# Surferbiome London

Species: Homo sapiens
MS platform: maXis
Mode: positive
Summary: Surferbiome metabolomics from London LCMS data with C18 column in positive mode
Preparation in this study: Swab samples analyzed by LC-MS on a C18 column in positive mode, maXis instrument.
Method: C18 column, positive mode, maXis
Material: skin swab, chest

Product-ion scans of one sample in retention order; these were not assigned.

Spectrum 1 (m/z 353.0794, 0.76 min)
mz,relative abundance
353.077,1.00
315.854,0.25
271.113,0.24
231.017,0.22
332.738,0.22
313.193,0.21
285.071,0.21
167.107,0.20
92.048,0.19
330.843,0.19
159.969,0.18
327.366,0.18
95.086,0.17
208.172,0.17

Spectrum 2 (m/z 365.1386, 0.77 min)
mz,relative abundance
365.138,1.00
233.078,0.31
211.098,0.17
282.021,0.17
123.123,0.16
204.125,0.16
320.976,0.16
338.986,0.15
269.042,0.14
273.036,0.14
324.995,0.14
278.995,0.14
172.954,0.14
329.079,0.14

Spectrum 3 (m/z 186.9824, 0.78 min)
mz,relative abundance
169.088,1.00
171.068,0.57
109.064,0.52
153.093,0.44
170.064,0.43
126.094,0.39
181.951,0.39
135.026,0.38
97.068,0.38
95.088,0.37
142.123,0.36
109.041,0.33
114.044,0.33
167.047,0.32

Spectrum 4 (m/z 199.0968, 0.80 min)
mz,relative abundance
155.072,1.00
140.046,0.72
199.099,0.69
181.088,0.66
113.063,0.50
139.078,0.49
135.083,0.45
158.964,0.39
163.078,0.35
152.086,0.34
196.056,0.34
168.990,0.33
148.020,0.33
95.052,0.31

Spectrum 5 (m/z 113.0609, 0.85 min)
mz,relative abundance
113.060,1.00
85.067,0.21
105.041,0.14
96.101,0.12
95.051,0.12
96.079,0.10
102.879,0.09
96.052,0.09

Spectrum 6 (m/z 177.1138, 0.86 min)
mz,relative abundance
141.093,1.00
97.066,0.17
159.104,0.17
123.082,0.15
143.109,0.12
142.095,0.07
159.072,0.06
143.071,0.06
95.087,0.06
177.111,0.05
125.096,0.04
135.949,0.04
124.852,0.04
119.052,0.04

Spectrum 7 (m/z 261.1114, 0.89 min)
mz,relative abundance
261.112,1.00
143.109,0.11
180.092,0.10
209.121,0.09
227.164,0.08
99.086,0.08
144.115,0.08
188.086,0.08
239.099,0.08
215.051,0.07
177.072,0.07
199.099,0.07
243.122,0.07
118.050,0.07

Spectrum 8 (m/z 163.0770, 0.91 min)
mz,relative abundance
163.076,1.00
105.035,0.50
145.089,0.17
106.038,0.16
116.031,0.15
99.080,0.14
130.110,0.14
152.106,0.14
100.038,0.14
94.008,0.12
90.025,0.11
105.060,0.11
117.040,0.10
153.041,0.10

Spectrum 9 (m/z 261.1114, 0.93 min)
mz,relative abundance
261.111,1.00
245.095,0.19
227.167,0.18
207.138,0.17
227.088,0.16
227.127,0.16
243.137,0.13
180.092,0.13
113.065,0.13
111.119,0.12
181.068,0.12
150.078,0.12
145.899,0.12
194.093,0.12

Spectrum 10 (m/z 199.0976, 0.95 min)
mz,relative abundance
199.100,1.00
181.083,0.93
105.072,0.65
183.065,0.60
140.048,0.58
95.050,0.55
123.082,0.45
109.066,0.43
180.074,0.41
178.034,0.40
94.093,0.39
127.075,0.39
153.098,0.38
157.091,0.38

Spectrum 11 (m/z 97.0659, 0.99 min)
mz,relative abundance
97.067,1.00
79.053,0.11

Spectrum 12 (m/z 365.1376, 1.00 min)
mz,relative abundance
365.137,1.00
167.073,0.96
180.089,0.64
183.102,0.56
157.085,0.30
233.080,0.29
285.145,0.25
155.104,0.23
104.072,0.22
217.125,0.22
271.106,0.22
197.079,0.22
93.083,0.21
237.076,0.21

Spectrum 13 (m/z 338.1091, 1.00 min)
mz,relative abundance
338.111,1.00
225.113,0.53
105.037,0.39
181.083,0.34
187.052,0.33
180.090,0.30
180.069,0.28
203.147,0.25
167.091,0.24
257.126,0.24
165.863,0.23
223.096,0.23
259.135,0.23
257.087,0.23

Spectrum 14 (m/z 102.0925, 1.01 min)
mz,relative abundance
102.093,1.00
88.022,0.10
97.028,0.10
84.962,0.07

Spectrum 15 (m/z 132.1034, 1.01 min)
mz,relative abundance
132.102,1.00
86.099,0.86
115.077,0.82
113.061,0.58
101.984,0.33
113.021,0.29
114.096,0.25
114.061,0.23
86.115,0.22
109.021,0.21
89.024,0.18
116.964,0.16

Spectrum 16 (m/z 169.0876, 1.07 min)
mz,relative abundance
151.097,1.00
109.067,0.99
123.087,0.78
125.059,0.76
151.074,0.69
105.033,0.56
124.089,0.56
81.070,0.51
143.103,0.50
135.042,0.46
150.117,0.46
156.054,0.46
153.049,0.44
152.086,0.43

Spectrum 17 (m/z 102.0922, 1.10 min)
mz,relative abundance
102.093,1.00
88.025,0.29
79.018,0.11
84.960,0.11
97.030,0.09
100.032,0.07

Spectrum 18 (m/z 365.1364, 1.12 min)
mz,relative abundance
365.139,1.00
183.102,0.94
167.072,0.55
206.070,0.31
233.078,0.29
205.090,0.25
207.063,0.24
261.129,0.21
201.068,0.20
263.020,0.20
251.193,0.18
289.072,0.18
195.125,0.18
239.087,0.18

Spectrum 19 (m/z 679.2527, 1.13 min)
mz,relative abundance
365.137,1.00
366.144,0.46
337.106,0.38
338.101,0.22
311.258,0.10
414.147,0.10
238.142,0.09
409.058,0.09
293.697,0.09
346.150,0.09
273.093,0.09
519.165,0.09
391.138,0.08
327.081,0.08

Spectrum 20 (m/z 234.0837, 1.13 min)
mz,relative abundance
234.082,1.00
199.101,0.97
197.121,0.62
143.117,0.50
101.062,0.41
127.074,0.41
159.065,0.41
187.084,0.39
115.102,0.38
137.057,0.38
197.073,0.38
148.117,0.38
89.084,0.36
229.034,0.36

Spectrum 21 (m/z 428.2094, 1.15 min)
mz,relative abundance
114.094,1.00
315.124,0.26
149.060,0.26
225.114,0.19
267.118,0.15
272.099,0.14
269.130,0.13
266.083,0.13
383.109,0.12
267.015,0.12
179.081,0.11
185.083,0.11
181.084,0.11
115.100,0.11

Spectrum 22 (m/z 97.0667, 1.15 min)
mz,relative abundance
97.067,1.00
97.028,0.34
97.099,0.27

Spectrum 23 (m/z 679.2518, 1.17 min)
mz,relative abundance
365.138,1.00
337.104,0.52
366.137,0.33
338.110,0.15
234.076,0.11
337.173,0.10
167.071,0.10
227.058,0.09
236.051,0.08
367.136,0.08
518.096,0.08
413.144,0.08
445.127,0.08
241.099,0.08

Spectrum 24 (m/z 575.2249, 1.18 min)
mz,relative abundance
337.106,1.00
261.110,0.89
338.106,0.78
365.140,0.60
366.135,0.48
262.113,0.38
237.063,0.26
259.090,0.25
420.111,0.24
417.128,0.24
418.068,0.24
257.140,0.23
328.175,0.23
233.101,0.22

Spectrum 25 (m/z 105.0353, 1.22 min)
mz,relative abundance
105.036,1.00
84.964,0.16
98.933,0.14
77.951,0.13

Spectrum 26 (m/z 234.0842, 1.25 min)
mz,relative abundance
234.082,1.00
185.121,0.38
202.069,0.37
131.071,0.35
180.109,0.35
153.089,0.34
121.067,0.34
157.103,0.34
118.048,0.33
197.157,0.33
217.106,0.33
199.100,0.32
149.134,0.32
188.138,0.32

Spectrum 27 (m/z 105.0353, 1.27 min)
mz,relative abundance
105.035,1.00
95.052,0.24

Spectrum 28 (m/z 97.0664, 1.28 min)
mz,relative abundance
97.066,1.00
97.105,0.23
96.052,0.20

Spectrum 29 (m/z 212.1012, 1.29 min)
mz,relative abundance
149.061,1.00
105.036,0.34
150.065,0.14
195.101,0.07
89.062,0.04
151.068,0.04
107.054,0.04
212.097,0.03
99.048,0.03
195.071,0.03
109.069,0.03
135.068,0.03
113.057,0.03
135.089,0.03

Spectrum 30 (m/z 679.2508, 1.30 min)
mz,relative abundance
365.138,1.00
337.105,0.95
366.141,0.14
365.192,0.13
582.231,0.12
292.095,0.12
367.145,0.11
338.113,0.11
424.052,0.11
196.073,0.10
434.256,0.10
499.739,0.10
505.179,0.10
317.082,0.10
